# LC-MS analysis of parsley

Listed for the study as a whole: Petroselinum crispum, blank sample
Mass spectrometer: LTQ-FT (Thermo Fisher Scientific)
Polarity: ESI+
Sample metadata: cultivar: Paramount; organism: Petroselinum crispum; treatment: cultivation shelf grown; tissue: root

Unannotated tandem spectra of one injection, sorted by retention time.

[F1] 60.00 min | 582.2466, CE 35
177.0161 10 / 191.0377 8 / 229.1627 9 / 257.1650 8 / 274.1631 10 / 275.1717 25 / 288.1013 10 / 291.1680 7 / 299.1845 31 / 306.0985 52 / 308.1533 7 / 311.0624 8 / 324.0653 38 / 332.2454 7 / 365.0681 8 / 417.2648 14 / 435.3101 100 / 453.3064 89 / 489.2172 9 / 507.3009 46 / 563.7845 28 / 564.4423 49

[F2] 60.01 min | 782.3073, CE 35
361.2755 2 / 550.2984 4 / 560.3231 12 / 561.3311 5 / 578.2857 25 / 579.3651 8 / 635.3935 97 / 636.4220 34 / 653.3292 100 / 654.3569 27 / 689.3570 3 / 707.3763 24 / 708.4138 8 / 764.4171 9 / 765.4307 3

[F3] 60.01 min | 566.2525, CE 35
184.0165 2 / 259.1946 4 / 271.1334 7 / 272.0515 5 / 273.2237 2 / 291.2161 4 / 367.3024 3 / 388.4094 5 / 401.3375 4 / 419.2544 23 / 420.3136 10 / 433.2006 3 / 434.2321 2 / 436.2100 6 / 437.3682 15 / 463.2913 3 / 473.3092 10 / 490.4858 2 / 491.3997 7 / 530.4489 3 / 548.3005 100 / 549.3455 3

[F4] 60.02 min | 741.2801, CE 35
259.3166 2 / 273.2266 4 / 320.1929 5 / 433.2373 13 / 434.4136 3 / 449.3058 5 / 508.2632 3 / 525.3203 3 / 565.4703 4 / 566.5423 2 / 570.3307 9 / 593.3199 33 / 594.3654 100 / 611.3297 61 / 612.4368 38 / 647.2518 3 / 665.3982 18 / 666.4218 9 / 705.3810 2 / 722.3361 22 / 723.3543 90

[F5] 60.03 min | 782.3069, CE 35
361.2371 3 / 532.3751 2 / 550.3237 5 / 560.3807 13 / 578.3028 25 / 635.3887 100 / 636.4583 4 / 653.3689 85 / 689.3943 2 / 707.4188 22 / 764.3912 13

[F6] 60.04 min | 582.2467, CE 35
191.0639 11 / 257.2242 13 / 265.2183 9 / 275.2382 28 / 291.2795 13 / 299.2698 31 / 306.0162 44 / 309.2473 12 / 311.2194 17 / 324.1788 30 / 332.3499 10 / 360.2881 12 / 365.2130 10 / 378.2202 12 / 417.2920 19 / 435.2724 100 / 453.1990 99 / 489.3280 13 / 507.3101 46 / 546.3002 8 / 563.7637 28 / 564.3892 64

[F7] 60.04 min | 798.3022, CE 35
453.2856 3 / 566.4352 6 / 575.5869 3 / 576.3729 10 / 593.2515 5 / 594.3817 28 / 650.6735 8 / 651.3814 56 / 667.2769 3 / 668.4632 24 / 669.3301 100 / 705.3708 2 / 722.5085 4 / 723.4043 13 / 753.4339 3 / 779.7903 5 / 780.4344 22

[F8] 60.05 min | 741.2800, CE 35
320.1921 4 / 433.2531 11 / 434.3185 3 / 443.1646 3 / 508.1418 5 / 565.0794 4 / 566.3492 5 / 570.2177 9 / 575.3478 3 / 576.3179 3 / 577.3025 3 / 593.3597 49 / 594.3715 100 / 611.3170 77 / 612.4183 43 / 647.2812 3 / 665.3137 20 / 666.5163 8 / 704.1698 3 / 705.3755 3 / 722.4827 36 / 723.3807 86

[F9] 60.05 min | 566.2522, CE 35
259.2156 4 / 271.0877 7 / 272.1262 6 / 291.2034 4 / 316.2757 2 / 367.3526 4 / 388.4208 4 / 401.1921 4 / 419.2812 29 / 420.4092 6 / 434.2841 4 / 436.3117 5 / 437.3629 11 / 463.2839 2 / 473.2721 8 / 491.2869 6 / 530.5719 2 / 548.3273 100

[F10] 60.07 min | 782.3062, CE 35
361.2167 6 / 404.2927 3 / 490.3342 3 / 532.4086 2 / 550.3954 6 / 560.3859 14 / 578.2596 25 / 635.3947 100 / 636.4693 2 / 653.3770 83 / 689.3669 3 / 707.3217 24 / 764.4464 14

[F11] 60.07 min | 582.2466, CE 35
191.0552 18 / 229.1098 10 / 245.0542 11 / 257.1490 11 / 275.2149 25 / 289.2976 10 / 291.3085 15 / 299.2946 18 / 306.0563 27 / 309.3139 11 / 311.1535 20 / 324.0411 29 / 332.2820 12 / 350.2038 13 / 360.1442 10 / 378.3681 12 / 417.2652 23 / 435.2954 100 / 453.1804 85 / 507.3199 41 / 563.5244 13 / 564.3372 72

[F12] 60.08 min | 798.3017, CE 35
453.3080 2 / 565.8088 2 / 566.4524 4 / 576.3867 9 / 593.5749 6 / 594.4474 23 / 651.2891 46 / 667.2576 3 / 668.4255 17 / 669.3657 100 / 705.5673 2 / 722.5037 3 / 723.4420 15 / 780.3140 21

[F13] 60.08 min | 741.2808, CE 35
320.1809 3 / 433.2777 9 / 434.4032 5 / 437.3669 2 / 449.2956 4 / 508.4005 3 / 525.3057 2 / 565.3768 3 / 566.3896 5 / 570.3499 5 / 571.4504 3 / 576.3884 3 / 593.3141 44 / 594.3495 100 / 611.2913 68 / 612.4149 45 / 647.2093 3 / 665.3671 19 / 666.4681 10 / 705.5027 5 / 722.5227 32 / 723.3898 84

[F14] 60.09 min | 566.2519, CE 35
259.2387 3 / 271.1201 7 / 272.1833 5 / 291.1810 4 / 316.2174 2 / 367.2618 4 / 388.2582 5 / 401.2823 3 / 419.2695 37 / 420.3132 6 / 433.2969 2 / 434.2880 3 / 436.2698 4 / 437.2075 10 / 473.2362 10 / 490.4766 2 / 491.4244 5 / 530.1984 3 / 547.7441 7 / 548.3546 100 / 549.3925 2

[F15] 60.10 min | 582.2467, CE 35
191.0312 18 / 245.1643 17 / 257.3170 18 / 275.1890 21 / 291.2236 12 / 299.2180 19 / 306.0219 32 / 307.1699 10 / 309.2395 13 / 311.1833 19 / 324.2387 22 / 332.2476 13 / 350.1905 15 / 365.2070 12 / 378.2579 13 / 417.2355 25 / 435.2825 100 / 453.2850 99 / 489.3090 10 / 507.2980 49 / 563.6094 15 / 564.3016 73

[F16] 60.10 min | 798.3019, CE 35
453.3751 2 / 566.4120 5 / 576.3434 7 / 577.3052 2 / 593.4948 4 / 594.3110 24 / 650.7244 5 / 651.4230 37 / 668.6116 21 / 669.3660 100 / 705.2674 2 / 723.2239 15 / 780.2816 15

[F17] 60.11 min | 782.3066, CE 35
343.0768 2 / 361.3103 7 / 404.3552 3 / 472.3569 3 / 490.3647 5 / 509.4921 3 / 550.3411 4 / 560.3345 11 / 566.3196 2 / 578.2376 23 / 635.4125 100 / 636.4056 3 / 653.3374 92 / 689.3143 4 / 707.3529 23 / 764.3804 26

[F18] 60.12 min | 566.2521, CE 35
259.1688 3 / 271.0856 6 / 272.0685 6 / 274.1504 2 / 291.2861 2 / 367.3867 2 / 388.3847 4 / 401.2991 4 / 419.2869 32 / 420.2682 3 / 433.2278 2 / 434.2343 4 / 436.2979 5 / 437.3592 10 / 463.2374 2 / 473.3943 7 / 491.3328 5 / 530.4597 4 / 548.2586 100 / 549.1490 3

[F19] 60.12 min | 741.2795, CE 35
259.2081 4 / 320.1694 4 / 433.2238 12 / 434.2831 4 / 435.3521 4 / 449.1329 4 / 508.3328 4 / 565.4158 4 / 566.4359 7 / 570.2461 4 / 575.3024 4 / 577.4023 4 / 593.3353 48 / 594.3849 100 / 611.2936 87 / 612.4052 53 / 647.2549 4 / 665.3482 23 / 666.3762 9 / 705.2819 4 / 722.3913 25 / 723.3896 91

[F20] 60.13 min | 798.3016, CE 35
453.4156 2 / 566.3378 6 / 576.3482 5 / 594.2952 26 / 650.7654 3 / 651.3905 24 / 668.5032 10 / 669.3759 100 / 705.4411 2 / 723.4687 10 / 780.4596 10

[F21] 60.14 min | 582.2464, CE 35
190.9753 14 / 229.1391 10 / 245.0818 8 / 257.2644 15 / 275.1801 13 / 291.2252 13 / 299.1794 15 / 306.0626 22 / 307.1573 10 / 309.2406 10 / 311.1187 18 / 324.1108 19 / 332.3464 9 / 360.2345 13 / 365.0367 11 / 378.3531 9 / 417.3219 26 / 435.3060 100 / 453.2030 87 / 489.3440 13 / 507.3611 44 / 564.2418 70

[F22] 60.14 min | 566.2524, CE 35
259.2369 3 / 271.1251 8 / 272.0830 4 / 291.2384 2 / 316.3708 3 / 388.4389 3 / 401.2438 3 / 419.2303 35 / 420.3133 2 / 433.0469 3 / 434.1160 3 / 435.2224 2 / 436.3082 5 / 437.2572 7 / 473.4218 7 / 491.4042 3 / 530.2984 3 / 548.2361 100 / 549.2839 3

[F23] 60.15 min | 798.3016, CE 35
566.3948 3 / 576.3408 3 / 594.3494 19 / 595.4030 8 / 651.3450 20 / 652.3604 7 / 669.3723 100 / 670.3746 34 / 723.3603 11 / 724.4540 5 / 780.4105 6 / 781.4425 4

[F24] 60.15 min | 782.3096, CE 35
343.2741 3 / 361.2206 12 / 404.3133 5 / 472.2904 4 / 473.3290 2 / 490.3207 6 / 509.3316 3 / 550.4828 4 / 560.3834 12 / 578.2947 23 / 617.1927 2 / 635.3696 100 / 636.3066 4 / 653.3347 76 / 689.4100 3 / 707.4178 21 / 746.5538 3 / 764.3899 31

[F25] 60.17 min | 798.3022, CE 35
453.3615 2 / 566.4454 5 / 576.4338 3 / 593.8447 5 / 594.4553 20 / 651.3212 20 / 669.3193 100 / 723.3322 11 / 780.4177 7

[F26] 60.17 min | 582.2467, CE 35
191.1065 13 / 244.9900 11 / 257.2612 12 / 265.1353 8 / 274.1894 9 / 275.2020 15 / 291.2930 11 / 299.3327 8 / 306.1060 19 / 309.2599 10 / 311.1326 16 / 324.1272 14 / 332.2921 11 / 350.2169 12 / 360.2256 8 / 378.2740 9 / 417.2607 20 / 435.3221 100 / 453.2129 92 / 489.3198 10 / 507.2542 35 / 564.3444 63

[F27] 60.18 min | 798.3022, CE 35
566.3771 4 / 576.3386 3 / 594.3425 18 / 595.3240 5 / 651.3889 18 / 652.4178 5 / 669.3689 100 / 670.3517 21 / 705.3549 2 / 723.3737 11 / 724.4821 3 / 780.4022 8 / 781.4188 2

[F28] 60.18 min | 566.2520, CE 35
241.2522 2 / 271.1040 4 / 272.1186 4 / 401.3832 2 / 419.2730 31 / 433.1440 3 / 434.1350 2 / 436.3013 9 / 437.3126 8 / 473.2988 6 / 490.2578 3 / 491.3402 3 / 548.2631 100 / 549.2753 3

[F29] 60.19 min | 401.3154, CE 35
174.0888 12 / 176.0813 100 / 188.1774 8 / 272.3097 5 / 300.2668 8 / 342.2793 22

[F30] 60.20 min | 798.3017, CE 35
453.2485 2 / 566.3528 3 / 576.3264 3 / 593.5728 2 / 594.4081 22 / 651.3519 19 / 669.3107 100 / 723.3575 10 / 780.3873 9

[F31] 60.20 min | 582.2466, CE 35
191.1023 9 / 245.2348 5 / 257.1411 9 / 274.1156 6 / 275.2733 8 / 291.2639 9 / 299.3710 6 / 306.0737 13 / 309.2697 8 / 311.1599 13 / 324.1885 7 / 332.2441 6 / 350.2641 7 / 360.2632 5 / 365.0735 5 / 378.2593 6 / 417.2792 20 / 435.2643 100 / 453.1987 65 / 489.3794 9 / 507.3837 26 / 564.2349 53

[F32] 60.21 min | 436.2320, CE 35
189.2338 2 / 217.2232 7 / 262.2467 5 / 272.3035 2 / 290.1783 30 / 296.2084 2 / 300.2322 5 / 306.1676 4 / 318.2065 41 / 362.8721 2 / 400.3653 2 / 418.3129 100

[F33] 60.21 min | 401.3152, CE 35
174.1544 11 / 176.0722 100 / 188.0469 8 / 272.2787 5 / 300.2453 9 / 342.3735 22

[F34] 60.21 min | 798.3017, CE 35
566.3672 3 / 576.3326 2 / 577.2923 2 / 594.3403 19 / 595.3525 5 / 651.4637 16 / 652.3996 4 / 669.3736 100 / 670.3613 24 / 723.3552 10 / 724.4177 3 / 780.4277 8 / 781.4474 3

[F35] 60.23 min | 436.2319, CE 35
217.1703 7 / 272.3176 2 / 290.1961 33 / 296.1946 3 / 300.2487 5 / 306.2121 4 / 318.2966 42 / 335.2704 3 / 418.3047 100

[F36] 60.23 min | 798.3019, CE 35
453.3619 2 / 566.4896 4 / 576.3295 2 / 594.2639 23 / 651.3350 16 / 669.3183 100 / 723.3959 12 / 780.3621 8

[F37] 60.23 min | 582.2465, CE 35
191.0722 5 / 257.2752 4 / 274.0741 7 / 275.2289 6 / 291.2924 4 / 299.2381 6 / 306.1513 8 / 307.2267 3 / 309.1716 4 / 311.1693 5 / 324.2187 5 / 332.3267 4 / 350.3397 6 / 360.2538 3 / 365.2883 3 / 378.3557 3 / 417.2998 7 / 435.2854 100 / 453.1722 43 / 507.3540 23 / 546.4994 3 / 564.2126 28

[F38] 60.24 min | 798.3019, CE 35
566.3788 3 / 594.3309 20 / 595.4359 4 / 651.3877 14 / 652.4116 4 / 669.3619 100 / 670.3428 17 / 723.3863 10 / 724.4422 2 / 780.3924 7

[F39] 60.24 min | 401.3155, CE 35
174.0503 11 / 176.0396 100 / 188.1677 8 / 190.1734 2 / 272.2443 7 / 300.3312 8 / 342.2903 22

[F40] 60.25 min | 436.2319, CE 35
189.1359 2 / 217.1886 5 / 262.2005 4 / 272.2758 2 / 290.1894 33 / 296.0678 2 / 300.2853 5 / 317.6884 6 / 318.3088 36 / 335.2958 3 / 418.2880 100

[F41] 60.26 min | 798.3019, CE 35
453.3552 2 / 566.3773 4 / 594.3072 23 / 651.4052 17 / 669.3039 100 / 723.3156 10 / 780.3973 8

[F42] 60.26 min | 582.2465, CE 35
191.0491 2 / 245.0434 3 / 257.2277 3 / 274.0699 7 / 275.1721 4 / 291.2844 2 / 299.1930 3 / 306.1392 5 / 308.0967 2 / 309.2977 2 / 311.2681 3 / 324.1559 5 / 332.2781 3 / 350.2598 5 / 417.4618 4 / 435.2847 100 / 436.2226 2 / 453.2240 28 / 489.3305 2 / 507.3575 15 / 563.7637 5 / 564.4193 13

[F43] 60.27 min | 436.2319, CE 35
189.1835 3 / 217.0981 7 / 262.2100 4 / 272.2828 3 / 290.2318 36 / 291.2579 7 / 296.0887 5 / 300.1578 7 / 306.2203 3 / 318.2171 45 / 319.2032 10 / 335.0888 4 / 400.2726 3 / 418.3271 100 / 419.3137 30

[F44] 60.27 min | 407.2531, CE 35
130.0297 33 / 141.9841 19 / 146.9515 2 / 158.9851 100 / 213.1335 11 / 231.2597 15 / 243.1485 53 / 245.1734 3 / 260.2295 2 / 344.2211 3 / 371.7393 2 / 372.3665 2 / 389.2574 59

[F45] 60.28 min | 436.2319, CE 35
217.1970 7 / 262.1636 4 / 290.2815 33 / 296.1551 2 / 300.3402 5 / 306.1793 3 / 318.1738 41 / 335.3097 2 / 418.3192 100

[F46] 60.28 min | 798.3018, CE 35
453.2968 2 / 566.3447 4 / 576.3820 2 / 594.3787 22 / 651.3307 17 / 669.3311 100 / 705.4230 2 / 723.2551 11 / 780.3636 8

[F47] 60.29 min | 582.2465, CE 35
274.0118 7 / 306.1201 4 / 324.1678 2 / 350.2335 5 / 417.3826 3 / 435.2604 100 / 453.1925 24 / 507.3582 11 / 563.7405 2 / 564.3954 9

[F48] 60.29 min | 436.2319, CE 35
189.1674 5 / 207.2395 2 / 217.1577 9 / 262.2163 5 / 272.2543 4 / 290.2380 37 / 291.2884 10 / 296.1429 4 / 300.2966 6 / 301.2357 2 / 306.2205 3 / 318.1866 50 / 319.2148 14 / 335.2287 4 / 400.3036 3 / 418.3777 100 / 419.4074 35

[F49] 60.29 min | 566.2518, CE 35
271.1993 4 / 401.2543 3 / 418.1192 2 / 419.3773 15 / 436.3132 31 / 437.2489 14 / 473.1752 4 / 490.2768 11 / 491.4476 3 / 530.3763 3 / 548.2728 100

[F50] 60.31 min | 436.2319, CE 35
189.1265 3 / 217.2565 6 / 262.2426 3 / 290.2700 27 / 296.2482 3 / 300.2852 5 / 306.1793 2 / 318.2501 39 / 335.1612 3 / 400.3640 2 / 418.3786 100

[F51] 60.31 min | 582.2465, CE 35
274.1283 6 / 306.0947 3 / 324.1339 3 / 350.2615 4 / 417.4138 2 / 435.3112 100 / 453.1641 20 / 507.2991 11 / 564.2825 10

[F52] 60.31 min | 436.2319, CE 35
189.1455 4 / 217.1234 8 / 262.2423 4 / 272.3046 3 / 290.2209 39 / 291.2958 8 / 296.1802 4 / 300.2044 7 / 306.2102 3 / 318.2175 47 / 319.2846 8 / 335.0844 4 / 400.3283 3 / 418.3113 100 / 419.2912 29

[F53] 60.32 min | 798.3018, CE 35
453.3598 3 / 566.4086 4 / 576.4470 3 / 594.2844 22 / 651.3124 17 / 668.4182 4 / 669.3597 100 / 705.3559 3 / 723.3784 10 / 780.4177 9

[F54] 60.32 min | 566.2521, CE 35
271.2072 4 / 401.2833 3 / 418.2468 3 / 419.2837 11 / 434.6516 3 / 435.4504 14 / 436.3141 51 / 437.3029 19 / 473.4377 3 / 490.3369 12 / 491.3431 5 / 547.6642 17 / 548.3214 100

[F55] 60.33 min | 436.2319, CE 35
217.1747 7 / 262.1946 4 / 272.3160 3 / 290.1783 28 / 296.1275 3 / 300.3106 5 / 306.2601 2 / 318.1591 39 / 335.2651 3 / 418.3109 100

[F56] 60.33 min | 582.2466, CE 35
179.0564 2 / 274.1329 7 / 306.0875 2 / 350.2672 4 / 417.4086 2 / 435.2729 100 / 453.2917 18 / 507.3648 11 / 564.3345 6

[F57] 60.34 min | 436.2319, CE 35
189.1016 4 / 217.1169 9 / 244.2595 2 / 262.2163 5 / 272.3199 3 / 290.2084 38 / 291.3043 9 / 296.2117 4 / 300.2522 7 / 301.3268 2 / 306.1978 3 / 318.2063 55 / 319.2636 16 / 335.2209 5 / 389.2122 2 / 400.3221 3 / 418.3304 100 / 419.2902 40

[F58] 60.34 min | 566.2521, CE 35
271.1498 3 / 272.1744 2 / 344.2667 3 / 401.2213 3 / 418.4618 4 / 419.2979 12 / 435.2670 16 / 436.2557 66 / 437.3602 23 / 473.4455 2 / 489.4573 2 / 490.3428 13 / 491.4182 7 / 530.2761 3 / 547.7170 27 / 548.3279 100 / 549.3900 2

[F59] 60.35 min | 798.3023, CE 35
566.4411 4 / 576.4520 2 / 593.8243 4 / 594.4777 18 / 651.2891 18 / 669.3091 100 / 723.4922 11 / 780.4012 8

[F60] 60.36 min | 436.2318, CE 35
189.2004 3 / 217.2231 5 / 262.3289 3 / 272.2512 3 / 290.2107 33 / 296.1490 3 / 300.2971 4 / 306.1524 3 / 318.1777 45 / 335.3765 3 / 400.3775 2 / 418.3091 100

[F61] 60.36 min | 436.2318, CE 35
189.2303 4 / 217.1141 9 / 218.2282 2 / 262.2762 4 / 272.2218 3 / 290.2333 39 / 291.2462 8 / 296.1932 5 / 300.2070 7 / 306.0950 4 / 318.1974 53 / 319.1930 11 / 335.2365 4 / 400.2404 3 / 418.3196 100 / 419.3108 29

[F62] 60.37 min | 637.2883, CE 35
199.0373 8 / 216.0588 14 / 233.0802 6 / 250.0522 7 / 273.0361 3 / 286.2546 3 / 298.2177 3 / 316.3145 8 / 318.2556 3 / 344.2498 4 / 345.2700 10 / 404.2963 14 / 455.3859 3 / 472.3240 45 / 473.3094 21 / 490.3151 66 / 491.3558 14 / 508.2471 3 / 575.5242 6 / 601.4241 3 / 602.4703 3 / 619.3713 100

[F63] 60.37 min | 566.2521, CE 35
271.1089 4 / 289.1906 2 / 290.2739 4 / 333.1496 2 / 344.2947 2 / 401.3328 4 / 418.1896 5 / 419.2440 13 / 435.5216 22 / 436.2899 61 / 437.2736 23 / 473.3520 3 / 490.2881 17 / 491.3726 6 / 530.3714 2 / 547.5296 17 / 548.3336 100
